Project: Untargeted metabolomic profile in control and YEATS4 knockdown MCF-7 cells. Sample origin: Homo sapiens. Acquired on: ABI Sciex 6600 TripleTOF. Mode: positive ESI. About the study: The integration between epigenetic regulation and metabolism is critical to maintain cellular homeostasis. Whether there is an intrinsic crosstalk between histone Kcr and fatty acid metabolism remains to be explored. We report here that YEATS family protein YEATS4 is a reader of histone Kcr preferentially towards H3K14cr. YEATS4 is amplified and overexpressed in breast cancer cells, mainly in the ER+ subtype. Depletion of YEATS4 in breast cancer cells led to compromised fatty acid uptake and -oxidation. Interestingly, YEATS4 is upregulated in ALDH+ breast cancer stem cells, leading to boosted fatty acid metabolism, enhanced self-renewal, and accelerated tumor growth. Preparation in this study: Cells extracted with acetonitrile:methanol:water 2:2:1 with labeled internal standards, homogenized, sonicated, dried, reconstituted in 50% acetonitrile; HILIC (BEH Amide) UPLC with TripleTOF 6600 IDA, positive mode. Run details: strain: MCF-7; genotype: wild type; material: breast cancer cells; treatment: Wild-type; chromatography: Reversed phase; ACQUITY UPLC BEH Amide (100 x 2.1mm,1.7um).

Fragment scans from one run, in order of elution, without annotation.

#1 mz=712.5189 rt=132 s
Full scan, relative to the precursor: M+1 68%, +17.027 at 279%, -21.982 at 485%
43.056 [4]
67.057 [4]
79.882 [3]
81.070 [4]
109.103 [4]
146.982 [4]
169.002 [4]
184.085 [11]
209.915 [4]
211.216 [4]
269.233 [7]
285.259 [11]
304.281 [4]
339.246 [4]
416.241 [4]
484.292 [4]
490.127 [4]
492.282 [3]
495.440 [4]
497.478 [3]
497.807 [3]
498.670 [3]
500.218 [3]
503.338 [3]
503.720 [3]
504.815 [3]
506.224 [3]
507.474 [3]
529.460 [4]
569.724 [7]
571.490 [100]
578.516 [4]
653.431 [11]
669.475 [7]
675.463 [14]
698.491 [4]

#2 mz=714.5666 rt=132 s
184.079 [4]
571.507 [5]
573.511 [100]
655.459 [6]

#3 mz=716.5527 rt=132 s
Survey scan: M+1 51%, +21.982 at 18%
184.081 [10]
575.529 [100]
716.558 [6]

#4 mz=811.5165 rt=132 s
86.096 [4]
133.142 [4]
146.991 [4]
179.985 [4]
184.085 [34]
185.082 [4]
187.085 [4]
256.040 [4]
262.057 [27]
263.057 [7]
266.744 [4]
339.288 [4]
450.326 [4]
454.041 [4]
480.200 [4]
514.128 [4]
551.942 [4]
571.799 [4]
573.662 [4]
599.522 [4]
627.659 [4]
639.467 [4]
641.516 [4]
656.135 [4]
662.226 [4]
667.462 [11]
670.566 [4]
723.508 [11]
726.543 [97]
731.575 [4]
739.464 [4]
746.563 [4]
748.265 [4]
780.140 [7]
782.603 [100]
811.522 [94]

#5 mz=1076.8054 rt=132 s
77.020 [9]
138.946 [9]
262.052 [9]
481.771 [9]
486.224 [9]
496.303 [9]
521.467 [9]
566.244 [18]
570.190 [9]
580.668 [9]
610.946 [9]
658.023 [9]
667.462 [18]
688.292 [8]
688.805 [8]
692.169 [8]
692.421 [8]
696.098 [8]
698.763 [9]
699.982 [8]
700.525 [8]
701.068 [8]
701.433 [8]
702.523 [8]
726.539 [80]
741.372 [9]
752.415 [9]
779.465 [9]
787.663 [9]
809.010 [9]
811.542 [35]
811.650 [27]
864.299 [9]
962.118 [9]
962.685 [9]
1076.820 [100]

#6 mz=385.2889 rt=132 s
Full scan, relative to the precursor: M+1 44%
67.057 [67]
69.074 [33]
74.043 [33]
79.056 [67]
81.075 [100]
91.064 [33]
93.073 [67]
95.090 [100]
105.074 [67]
119.091 [67]
121.103 [33]
129.077 [33]
130.080 [33]
131.089 [100]
133.106 [33]
136.065 [33]
187.131 [33]
199.127 [33]
248.884 [29]
249.132 [29]
252.183 [29]
258.902 [29]
260.276 [29]
261.073 [29]
263.077 [29]
272.924 [29]
277.292 [29]
288.095 [33]
293.198 [67]
294.195 [67]
295.204 [33]
305.130 [33]
316.115 [33]
321.213 [33]
334.657 [33]
351.271 [33]

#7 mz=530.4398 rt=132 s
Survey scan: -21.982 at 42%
60.084 [10]
85.033 [5]
95.093 [5]
107.094 [5]
116.054 [5]
119.094 [5]
131.090 [10]
161.130 [5]
185.074 [5]
189.171 [5]
234.042 [5]
279.111 [5]
298.193 [5]
304.801 [4]
305.742 [4]
307.235 [4]
311.859 [4]
348.721 [4]
350.389 [4]
351.118 [4]
353.321 [4]
355.300 [4]
357.294 [4]
364.766 [4]
365.389 [4]
368.123 [4]
369.170 [4]
372.152 [4]
372.255 [4]
372.391 [4]
372.909 [4]
374.183 [4]
376.202 [5]
381.435 [5]
389.289 [5]
530.443 [100]

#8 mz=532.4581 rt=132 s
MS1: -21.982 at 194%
44.052 [11]
62.022 [10]
63.093 [10]
64.014 [10]
64.900 [10]
67.052 [11]
81.072 [11]
85.026 [11]
89.009 [11]
105.006 [11]
121.098 [11]
135.121 [23]
143.024 [57]
161.043 [11]
321.278 [10]
322.183 [10]
323.246 [10]
329.234 [23]
383.260 [10]
383.780 [10]
388.284 [10]
389.725 [10]
391.222 [10]
393.031 [11]
394.726 [10]
400.108 [11]
402.823 [10]
408.243 [10]
408.481 [10]
409.996 [10]
410.680 [10]
413.110 [11]
417.937 [11]
464.325 [11]
530.450 [34]
532.455 [100]

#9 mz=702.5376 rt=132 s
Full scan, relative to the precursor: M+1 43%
184.079 [100]
549.515 [4]
561.508 [8]
690.543 [3]
702.531 [54]

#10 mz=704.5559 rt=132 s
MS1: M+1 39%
184.081 [100]
704.555 [55]

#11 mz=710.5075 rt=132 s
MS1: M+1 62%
184.081 [46]
704.555 [100]

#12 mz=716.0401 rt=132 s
184.081 [6]
574.511 [3]
575.529 [100]
657.410 [4]
710.495 [3]

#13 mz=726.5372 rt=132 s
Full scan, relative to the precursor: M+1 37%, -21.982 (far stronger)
86.097 [2]
146.984 [3]
184.077 [1]
521.480 [2]
543.460 [7]
574.507 [1]
575.532 [8]
667.462 [16]
716.520 [1]
726.539 [100]

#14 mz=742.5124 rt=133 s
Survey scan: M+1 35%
184.073 [3]
543.450 [7]
601.544 [27]
667.462 [12]
683.430 [29]
726.539 [100]
742.517 [88]

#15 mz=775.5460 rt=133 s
96.120 [5]
104.109 [5]
108.105 [5]
125.006 [5]
162.959 [9]
184.079 [73]
299.124 [5]
337.416 [5]
339.249 [5]
383.898 [5]
415.332 [5]
450.407 [5]
471.194 [5]
480.326 [5]
521.458 [9]
535.381 [5]
539.408 [5]
540.126 [5]
540.783 [4]
559.502 [5]
600.531 [5]
601.551 [76]
620.441 [5]
634.494 [5]
683.434 [57]
701.853 [5]
716.520 [5]
717.476 [5]
731.571 [5]
740.221 [5]
742.505 [100]
743.521 [5]
745.534 [9]
754.586 [5]
757.574 [5]
773.207 [5]

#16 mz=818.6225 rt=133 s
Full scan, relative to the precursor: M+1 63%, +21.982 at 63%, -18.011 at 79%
184.079 [69]
185.093 [8]
326.666 [8]
350.195 [8]
367.423 [8]
381.133 [8]
415.372 [8]
450.317 [8]
503.111 [8]
506.351 [8]
599.891 [8]
616.555 [8]
635.479 [8]
638.998 [8]
641.434 [8]
677.565 [16]
694.371 [8]
700.536 [8]
717.476 [8]
720.381 [8]
752.561 [8]
754.560 [8]
755.525 [8]
757.601 [8]
759.455 [8]
760.512 [8]
765.458 [8]
775.616 [44]
780.485 [8]
782.595 [32]
784.590 [8]
784.830 [8]
789.427 [8]
791.478 [8]
800.613 [48]
818.632 [100]

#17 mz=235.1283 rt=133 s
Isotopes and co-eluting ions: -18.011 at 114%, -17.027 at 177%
45.908 [14]
70.068 [14]
81.043 [7]
82.055 [21]
83.062 [7]
98.062 [7]
101.065 [7]
110.076 [100]
111.050 [21]
123.045 [7]
145.143 [6]
147.079 [6]
148.116 [6]
149.077 [6]
150.027 [6]
152.038 [6]
154.072 [7]
155.075 [6]
156.030 [6]
156.913 [6]
162.106 [14]
166.072 [7]
166.182 [6]
172.846 [6]
173.908 [6]
174.073 [7]
175.061 [7]
176.111 [6]
177.966 [6]
180.093 [6]
187.943 [6]
199.953 [6]
202.127 [7]
207.125 [7]
218.066 [7]
235.127 [21]

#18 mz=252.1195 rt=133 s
117.057 [4]
136.067 [100]

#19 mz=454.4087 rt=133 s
59.052 [4]
60.083 [8]
69.075 [4]
73.982 [8]
85.029 [100]
117.051 [4]
119.041 [4]
120.083 [4]
122.143 [4]
136.065 [28]
140.968 [4]
144.105 [4]
181.156 [4]
189.020 [4]
219.184 [4]
222.901 [4]
232.949 [4]
262.257 [4]
291.221 [4]
291.703 [4]
292.176 [4]
309.123 [4]
324.926 [4]
325.750 [4]
326.351 [4]
329.084 [4]
330.837 [4]
331.874 [4]
332.286 [4]
333.409 [4]
335.292 [4]
337.045 [4]
338.786 [4]
395.324 [8]
436.365 [4]
454.415 [69]

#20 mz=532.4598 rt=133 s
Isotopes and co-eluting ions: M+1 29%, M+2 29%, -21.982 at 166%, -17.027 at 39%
85.101 [22]
89.007 [22]
105.003 [11]
116.890 [22]
121.106 [11]
123.017 [22]
143.021 [73]
152.829 [11]
195.012 [11]
200.094 [11]
232.986 [11]
305.133 [10]
307.243 [10]
308.229 [10]
310.213 [10]
310.728 [10]
311.227 [11]
312.895 [10]
313.696 [10]
316.070 [10]
329.229 [34]
345.213 [11]
362.769 [11]
365.126 [10]
365.386 [11]
379.448 [10]
381.443 [10]
382.080 [10]
384.995 [10]
386.983 [10]
393.329 [11]
454.409 [34]
467.844 [11]
475.738 [11]
497.021 [11]
532.452 [100]

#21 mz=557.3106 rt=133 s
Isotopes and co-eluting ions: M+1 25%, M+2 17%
81.073 [6]
83.045 [6]
86.867 [6]
91.060 [6]
98.986 [18]
107.096 [6]
119.096 [6]
129.061 [6]
133.103 [6]
143.026 [6]
173.029 [18]
173.132 [6]
181.096 [6]
195.014 [12]
197.139 [6]
226.136 [6]
227.147 [6]
239.178 [6]
247.067 [12]
269.229 [6]
283.216 [6]
293.237 [6]
302.732 [6]
311.246 [12]
341.050 [6]
341.853 [6]
385.290 [100]
391.795 [5]
396.879 [5]
397.372 [5]
416.301 [6]
471.173 [6]
471.371 [6]
489.135 [6]
532.469 [18]
539.287 [6]

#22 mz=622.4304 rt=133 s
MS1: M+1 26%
184.081 [100]
185.082 [7]
253.792 [4]
293.249 [4]
343.073 [3]
347.051 [3]
349.874 [3]
351.250 [3]
352.157 [3]
352.911 [3]
354.344 [4]
354.823 [7]
355.096 [3]
359.444 [3]
361.720 [3]
366.373 [3]
367.301 [3]
368.215 [3]
371.867 [3]
375.339 [3]
377.703 [3]
385.293 [11]
389.040 [4]
395.847 [3]
408.084 [3]
412.741 [3]
414.207 [3]
414.725 [3]
415.453 [3]
415.693 [3]
416.470 [3]
433.812 [4]
478.575 [4]
481.358 [4]
557.420 [4]
622.438 [73]

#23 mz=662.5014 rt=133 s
115.014 [5]
170.155 [5]
171.003 [5]
184.081 [100]
185.223 [5]
211.214 [5]
222.144 [5]
229.164 [5]
265.165 [5]
278.930 [5]
285.237 [5]
289.184 [5]
311.269 [5]
320.158 [5]
381.413 [4]
382.889 [4]
400.460 [5]
409.322 [5]
465.661 [4]
465.780 [4]
466.183 [4]
467.811 [4]
468.370 [5]
469.430 [4]
474.458 [4]
475.907 [4]
482.799 [4]
484.895 [4]
487.672 [4]
490.550 [4]
493.524 [4]
495.734 [4]
521.480 [95]
566.923 [5]
622.435 [18]
629.072 [5]

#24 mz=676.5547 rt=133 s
184.081 [100]

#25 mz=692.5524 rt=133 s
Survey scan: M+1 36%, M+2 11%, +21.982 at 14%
184.081 [100]
676.515 [8]
692.554 [49]

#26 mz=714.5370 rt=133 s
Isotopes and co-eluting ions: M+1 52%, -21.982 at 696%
146.987 [3]
184.081 [60]
531.451 [4]
573.511 [90]
655.441 [8]
692.554 [100]
714.532 [39]

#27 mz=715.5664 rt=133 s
86.100 [5]
146.982 [5]
162.961 [5]
184.083 [5]
278.255 [5]
311.266 [5]
531.464 [5]
532.469 [8]
547.507 [5]
573.518 [100]
574.521 [92]
575.522 [5]
655.466 [5]
656.384 [11]
713.319 [5]

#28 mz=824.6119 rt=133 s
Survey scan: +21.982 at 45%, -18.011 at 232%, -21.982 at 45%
86.099 [6]
98.000 [6]
111.066 [6]
184.079 [44]
191.042 [6]
212.188 [6]
216.798 [6]
258.931 [6]
398.011 [12]
434.222 [6]
532.449 [6]
547.507 [12]
549.495 [6]
573.507 [12]
574.514 [76]
575.518 [6]
585.300 [6]
595.860 [6]
634.193 [6]
649.532 [6]
655.380 [6]
656.384 [12]
667.433 [12]
678.542 [6]
683.603 [6]
700.525 [12]
704.522 [6]
715.550 [30]
726.539 [18]
729.588 [6]
758.584 [6]
765.524 [18]
766.582 [6]
806.621 [41]
807.460 [6]
824.610 [100]

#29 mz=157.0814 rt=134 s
42.020 [9]
43.017 [9]
46.989 [8]
52.937 [8]
53.984 [8]
54.986 [8]
62.975 [8]
63.932 [8]
69.089 [8]
69.925 [8]
70.065 [8]
71.081 [8]
71.953 [8]
72.081 [8]
73.896 [8]
74.935 [9]
76.035 [8]
77.041 [9]
84.084 [18]
98.980 [9]
111.084 [9]
112.006 [8]
115.930 [8]
117.065 [8]
119.895 [8]
120.098 [8]
122.127 [9]
123.020 [8]
127.887 [8]
128.062 [8]
130.069 [100]
131.920 [8]
132.964 [8]
134.051 [8]
135.173 [9]
142.081 [9]

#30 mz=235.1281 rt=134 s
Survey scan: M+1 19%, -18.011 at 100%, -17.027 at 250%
44.050 [3]
70.067 [16]
81.050 [3]
82.055 [13]
83.060 [10]
84.056 [3]
89.059 [3]
93.043 [3]
95.055 [3]
98.057 [3]
101.067 [3]
110.079 [100]
113.003 [3]
121.047 [3]
123.047 [6]
130.067 [6]
135.069 [3]
136.057 [3]
137.075 [6]
138.069 [3]
147.050 [3]
154.077 [3]
155.078 [3]
156.083 [3]
162.115 [6]
166.070 [3]
174.062 [3]
177.786 [3]
179.119 [3]
190.111 [10]
207.133 [10]
217.125 [10]
218.104 [3]
232.973 [3]
235.127 [16]
